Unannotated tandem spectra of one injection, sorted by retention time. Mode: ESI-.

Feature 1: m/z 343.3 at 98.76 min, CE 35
Minor, below 5%: 299.6; 311.4; 327.4. Major, above 20% of base peak: 325.3.

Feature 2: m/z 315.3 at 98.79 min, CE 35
Minor, below 5%: 298.2. Major, above 20% of base peak: 253.4; 297.2.

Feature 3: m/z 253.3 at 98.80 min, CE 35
Minor, below 5%: 82.8; 153.0; 158.0; 181.2; 195.1; 197.2. Moderate, 5-20%: 169.1. Major, above 20% of base peak: 209.2; 225.4; 235.1; 237.2.

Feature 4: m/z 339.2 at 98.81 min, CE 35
Minor, below 5%: 129.2; 130.0; 185.0; 198.0; 212.1; 225.1; 245.3; 265.2; 269.2; 295.3; 311.3. Moderate, 5-20%: 170.1; 184.0; 197.0; 271.4; 275.2; 323.2; 339.4. Major, above 20% of base peak: 182.9; 321.3.

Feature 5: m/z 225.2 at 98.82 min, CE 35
Minor, below 5%: 157.1; 167.0; 183.2. Moderate, 5-20%: 181.2; 197.2. Major, above 20% of base peak: 207.0; 209.1.

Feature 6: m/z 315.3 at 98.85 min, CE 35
Minor, below 5%: 271.0. Major, above 20% of base peak: 253.3; 297.3.

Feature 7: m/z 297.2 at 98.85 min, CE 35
Minor, below 5%: 197.0; 213.2; 226.1; 233.1; 237.2; 239.2; 240.3; 261.8. Moderate, 5-20%: 184.0; 225.3; 297.3. Major, above 20% of base peak: 182.9; 253.2; 279.3.

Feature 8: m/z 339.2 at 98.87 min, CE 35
Minor, below 5%: 154.8; 169.9; 187.3; 197.0; 225.1; 226.0; 245.2; 253.2; 267.3; 271.4; 275.3; 285.1; 311.1; 339.2. Moderate, 5-20%: 184.0; 277.3; 295.3; 322.1; 323.3. Major, above 20% of base peak: 183.0; 321.2.

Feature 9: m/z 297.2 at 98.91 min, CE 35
Minor, below 5%: 226.1; 233.2; 237.3; 239.2; 261.9. Moderate, 5-20%: 184.0; 225.1; 297.3. Major, above 20% of base peak: 183.0; 253.2; 279.3.

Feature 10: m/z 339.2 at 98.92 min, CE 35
Minor, below 5%: 198.0; 224.9; 226.3; 239.2; 245.3; 275.3; 277.2; 311.4; 319.1. Moderate, 5-20%: 169.9; 184.1; 197.1; 295.2; 323.4; 339.5. Major, above 20% of base peak: 183.1; 321.3.

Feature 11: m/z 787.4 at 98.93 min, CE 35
Minor, below 5%: 297.3; 441.2; 454.3; 473.5; 525.2; 527.3; 750.1. Moderate, 5-20%: 309.3; 442.3; 719.2; 743.1; 744.2; 748.7; 751.3; 756.4; 769.6; 770.4; 787.1. Major, above 20% of base peak: 455.6; 456.3; 457.3; 749.5.

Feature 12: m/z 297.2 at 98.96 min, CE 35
Minor, below 5%: 197.0; 211.9; 233.2; 237.3. Moderate, 5-20%: 184.1; 225.3; 297.2. Major, above 20% of base peak: 183.0; 253.3; 279.3.

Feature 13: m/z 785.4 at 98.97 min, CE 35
Minor, below 5%: 373.3; 439.5; 723.3; 767.2; 785.3. Moderate, 5-20%: 748.2. Major, above 20% of base peak: 454.2; 455.4; 749.4.

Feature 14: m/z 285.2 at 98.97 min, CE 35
Minor, below 5%: 197.1; 223.3; 241.9; 269.2. Moderate, 5-20%: 239.4; 241.2; 268.0. Major, above 20% of base peak: 267.1.

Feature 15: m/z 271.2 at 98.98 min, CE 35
Minor, below 5%: 84.5; 92.9; 109.3; 113.0; 127.1; 144.9; 215.1; 242.9. Moderate, 5-20%: 156.9; 199.0; 209.2; 211.0; 213.0; 226.8; 227.4; 229.1; 235.1; 241.1; 254.6; 255.2. Major, above 20% of base peak: 225.3; 253.2.

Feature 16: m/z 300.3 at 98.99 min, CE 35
Minor, below 5%: 171.2; 211.2; 233.0; 240.2; 261.7. Moderate, 5-20%: 199.3; 225.2; 226.0; 230.1; 231.9; 255.1; 263.2; 264.2; 268.3; 279.8; 283.2; 284.6. Major, above 20% of base peak: 253.3; 254.3; 256.2; 281.2; 282.4.

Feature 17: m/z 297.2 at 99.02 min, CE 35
Minor, below 5%: 170.0; 197.2; 213.1; 261.8; 297.3. Moderate, 5-20%: 184.0; 225.2. Major, above 20% of base peak: 183.1; 253.3; 279.3.

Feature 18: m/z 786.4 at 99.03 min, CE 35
Minor, below 5%: 441.3; 469.1; 526.1; 544.4; 586.4. Moderate, 5-20%: 748.7; 750.0; 750.7; 768.3. Major, above 20% of base peak: 454.2; 455.3; 456.3.

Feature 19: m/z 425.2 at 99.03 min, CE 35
Minor, below 5%: 271.1; 272.9; 297.3; 309.2; 371.6. Moderate, 5-20%: 277.2; 327.4; 336.1; 339.0; 340.7; 349.7; 353.1; 357.0; 361.2; 363.4; 395.6; 399.5; 406.7; 408.9. Major, above 20% of base peak: 379.1; 381.3; 407.3.

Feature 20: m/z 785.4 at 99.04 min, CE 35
Minor, below 5%: 297.1; 769.0. Moderate, 5-20%: 748.6. Major, above 20% of base peak: 454.2; 455.4; 749.5.

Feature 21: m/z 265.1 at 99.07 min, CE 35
Moderate, 5-20%: 247.1. Major, above 20% of base peak: 96.9.

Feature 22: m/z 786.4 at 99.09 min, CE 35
Minor, below 5%: 441.4; 714.3; 740.5; 768.1. Moderate, 5-20%: 333.2; 454.3; 457.4; 748.5; 750.3; 750.9. Major, above 20% of base peak: 455.3; 456.3.

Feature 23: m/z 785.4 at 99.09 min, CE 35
Minor, below 5%: 518.8; 727.6; 739.0; 747.2; 757.9. Moderate, 5-20%: 749.2. Major, above 20% of base peak: 454.2; 455.2.

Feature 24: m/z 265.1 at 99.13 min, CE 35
Minor, below 5%: 221.2; 237.2; 247.0; 265.3. Major, above 20% of base peak: 96.9.

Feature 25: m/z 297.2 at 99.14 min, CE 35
Minor, below 5%: 198.1; 212.0; 233.1; 237.2; 262.0. Moderate, 5-20%: 184.1; 225.2; 297.3. Major, above 20% of base peak: 183.0; 253.2; 279.3.

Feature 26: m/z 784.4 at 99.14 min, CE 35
Minor, below 5%: 766.6. Moderate, 5-20%: 748.5. Major, above 20% of base peak: 454.3.

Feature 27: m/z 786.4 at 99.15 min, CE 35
Minor, below 5%: 739.9. Moderate, 5-20%: 748.7; 750.5. Major, above 20% of base peak: 454.3; 455.4; 456.3.

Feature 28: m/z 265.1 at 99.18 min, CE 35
Minor, below 5%: 237.0; 247.0. Major, above 20% of base peak: 96.9.

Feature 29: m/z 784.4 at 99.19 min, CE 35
Minor, below 5%: 439.4; 482.4; 499.4; 553.3. Major, above 20% of base peak: 454.3; 748.6.

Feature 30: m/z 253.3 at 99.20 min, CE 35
Minor, below 5%: 82.9; 141.1; 177.4; 193.0; 195.1; 206.9; 227.1; 247.5. Moderate, 5-20%: 137.0; 210.0; 211.4; 223.3. Major, above 20% of base peak: 209.2; 225.3; 235.2; 237.2.

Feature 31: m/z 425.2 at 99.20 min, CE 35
Moderate, 5-20%: 172.9; 215.2; 273.3; 285.0; 293.4; 323.0; 339.5; 340.4; 351.1; 361.4; 363.0; 363.6; 367.3; 369.3; 380.7; 389.4; 408.5. Major, above 20% of base peak: 353.4; 365.5; 379.3; 381.4; 407.5.

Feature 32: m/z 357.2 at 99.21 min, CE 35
Minor, below 5%: 299.3; 313.1; 321.3; 323.3; 340.2. Moderate, 5-20%: 186.9; 263.3; 341.3. Major, above 20% of base peak: 339.3.

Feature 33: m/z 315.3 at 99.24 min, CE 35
Minor, below 5%: 271.0; 281.5. Major, above 20% of base peak: 253.3; 297.2.

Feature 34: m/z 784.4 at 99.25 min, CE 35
Minor, below 5%: 490.1; 609.1; 748.2. Moderate, 5-20%: 748.8. Major, above 20% of base peak: 454.2.

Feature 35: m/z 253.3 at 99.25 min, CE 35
Minor, below 5%: 86.9; 97.1; 113.2; 158.1; 166.9; 182.0; 193.1; 197.4; 211.3; 216.7; 219.1; 253.1. Moderate, 5-20%: 85.1; 152.7; 210.0; 223.2; 236.2; 239.1. Major, above 20% of base peak: 209.1; 225.3; 235.1; 237.2.

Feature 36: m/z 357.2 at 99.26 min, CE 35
Minor, below 5%: 185.0; 187.2; 203.1; 229.1; 263.2; 297.3; 321.4. Moderate, 5-20%: 171.0. Major, above 20% of base peak: 339.3; 341.2.

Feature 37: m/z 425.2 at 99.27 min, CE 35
Minor, below 5%: 130.7; 201.0; 257.2; 339.5; 362.3; 367.4; 393.4. Moderate, 5-20%: 155.0; 255.2; 327.3; 350.2; 363.5; 364.2; 379.1; 381.3; 383.4; 389.2; 408.2. Major, above 20% of base peak: 407.2.

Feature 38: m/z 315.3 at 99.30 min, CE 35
Minor, below 5%: 239.1; 269.1; 279.2. Major, above 20% of base peak: 253.3; 297.3.

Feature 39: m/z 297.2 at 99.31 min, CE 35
Minor, below 5%: 197.2; 198.1; 211.9; 237.2; 262.0. Moderate, 5-20%: 184.1; 225.2; 233.3; 297.3. Major, above 20% of base peak: 183.0; 253.2; 279.2.

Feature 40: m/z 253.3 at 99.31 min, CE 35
Minor, below 5%: 74.7; 125.1; 159.0; 169.2; 178.7; 181.0; 191.4; 197.3; 207.3; 208.0; 209.9; 211.0. Moderate, 5-20%: 167.1; 196.1; 209.3. Major, above 20% of base peak: 225.3; 235.2; 237.2.

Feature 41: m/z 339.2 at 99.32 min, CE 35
Minor, below 5%: 211.0; 265.3; 268.2; 271.4; 275.5; 277.3; 279.5; 295.6; 321.9. Moderate, 5-20%: 184.0; 197.0; 294.9; 311.2; 323.2; 339.3. Major, above 20% of base peak: 183.0; 321.3.

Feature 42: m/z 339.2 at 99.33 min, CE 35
Minor, below 5%: 225.2; 239.1; 267.2; 271.1; 275.1; 277.2; 303.1; 305.4; 319.2. Moderate, 5-20%: 170.1; 184.0; 197.1; 295.2; 311.3; 323.3; 339.3. Major, above 20% of base peak: 183.1; 321.2.

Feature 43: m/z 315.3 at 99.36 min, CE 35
Minor, below 5%: 271.2. Major, above 20% of base peak: 253.3; 297.2.

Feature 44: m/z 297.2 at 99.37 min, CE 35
Minor, below 5%: 197.0; 198.0; 212.1; 233.1; 237.1; 251.3; 262.0. Moderate, 5-20%: 184.0; 225.2; 297.3. Major, above 20% of base peak: 183.0; 253.3; 279.2.

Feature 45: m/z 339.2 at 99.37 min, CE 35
Minor, below 5%: 156.1; 198.1; 211.1; 225.0; 240.2; 245.3; 277.4; 279.3; 285.2; 307.3. Moderate, 5-20%: 170.0; 184.0; 197.2; 271.2; 275.3; 295.4; 311.2; 322.1; 323.3; 339.4. Major, above 20% of base peak: 183.1; 321.3.

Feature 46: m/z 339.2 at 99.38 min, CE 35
Minor, below 5%: 169.9; 239.4; 241.2; 263.5; 265.3; 275.1; 277.2; 279.5; 283.4; 295.3; 303.3; 311.2. Moderate, 5-20%: 184.0; 197.1; 225.1; 323.3; 339.4. Major, above 20% of base peak: 183.0; 321.3.

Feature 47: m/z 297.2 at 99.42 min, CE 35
Minor, below 5%: 212.0; 237.2. Moderate, 5-20%: 184.0; 225.3; 297.2. Major, above 20% of base peak: 183.0; 253.3; 279.3.

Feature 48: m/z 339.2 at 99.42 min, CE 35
Minor, below 5%: 198.1; 211.1; 212.0; 226.1; 239.4; 245.0; 253.3; 277.4; 279.2; 280.5; 303.5; 311.3; 322.5. Moderate, 5-20%: 170.0; 184.1; 197.0; 225.1; 295.2; 323.4; 339.3. Major, above 20% of base peak: 183.0; 321.3.

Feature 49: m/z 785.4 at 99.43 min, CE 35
Minor, below 5%: 351.3; 414.7; 452.3; 569.6; 659.6. Moderate, 5-20%: 766.5. Major, above 20% of base peak: 454.2; 455.4; 749.3.

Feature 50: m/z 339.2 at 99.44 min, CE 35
Minor, below 5%: 211.2; 240.1; 276.4; 277.3; 295.3; 303.1. Moderate, 5-20%: 170.0; 184.1; 197.1; 198.1; 224.9; 239.2; 271.3; 275.4; 279.6; 311.4; 323.3; 339.3. Major, above 20% of base peak: 183.0; 321.3.

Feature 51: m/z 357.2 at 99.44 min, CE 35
Minor, below 5%: 171.1; 173.1; 263.3; 313.2; 340.7. Moderate, 5-20%: 297.0; 341.4. Major, above 20% of base peak: 339.3.

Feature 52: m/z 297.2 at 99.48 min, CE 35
Minor, below 5%: 198.1; 212.1; 233.2; 237.3; 251.4; 261.9. Moderate, 5-20%: 184.1; 225.2; 297.2. Major, above 20% of base peak: 183.1; 253.3; 279.3.

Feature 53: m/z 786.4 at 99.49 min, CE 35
Minor, below 5%: 398.9; 439.3; 441.4; 533.4; 732.2; 740.5; 742.3; 768.3. Moderate, 5-20%: 748.4; 749.8; 750.7. Major, above 20% of base peak: 454.6; 455.5; 456.3.

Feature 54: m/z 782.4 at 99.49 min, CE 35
Minor, below 5%: 355.9; 383.1; 439.6; 456.5; 506.9; 611.6; 719.2; 741.4; 743.9; 767.0; 768.4. Moderate, 5-20%: 747.4; 749.7. Major, above 20% of base peak: 454.2; 455.2; 748.5.

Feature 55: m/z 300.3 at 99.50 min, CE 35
Moderate, 5-20%: 115.2; 141.1; 171.1; 172.3; 200.1; 206.0; 225.1; 226.3; 227.3; 230.3; 239.7; 255.1; 256.2; 261.8; 264.2; 279.3. Major, above 20% of base peak: 253.3; 254.3; 263.3; 281.3; 282.3; 283.0.

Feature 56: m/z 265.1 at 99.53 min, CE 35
Minor, below 5%: 221.2; 247.1; 265.1. Major, above 20% of base peak: 96.9.

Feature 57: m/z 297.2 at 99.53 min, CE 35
Minor, below 5%: 198.0; 212.2; 233.4; 237.4; 261.9; 297.3. Moderate, 5-20%: 184.0; 225.2. Major, above 20% of base peak: 183.0; 253.3; 279.2.

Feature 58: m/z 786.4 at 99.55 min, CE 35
Minor, below 5%: 441.3; 542.2; 724.5; 740.1. Moderate, 5-20%: 454.3; 455.3; 750.4; 768.8. Major, above 20% of base peak: 456.2.

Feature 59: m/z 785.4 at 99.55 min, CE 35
Minor, below 5%: 301.3; 431.4; 717.2; 741.6; 755.0. Moderate, 5-20%: 439.3; 748.5; 749.4. Major, above 20% of base peak: 454.2; 455.3.

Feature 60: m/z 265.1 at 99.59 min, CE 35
Minor, below 5%: 237.5; 247.1. Major, above 20% of base peak: 96.8.

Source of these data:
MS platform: LTQ-FT (Thermo Fisher Scientific)
Sample: a blank or control run
Data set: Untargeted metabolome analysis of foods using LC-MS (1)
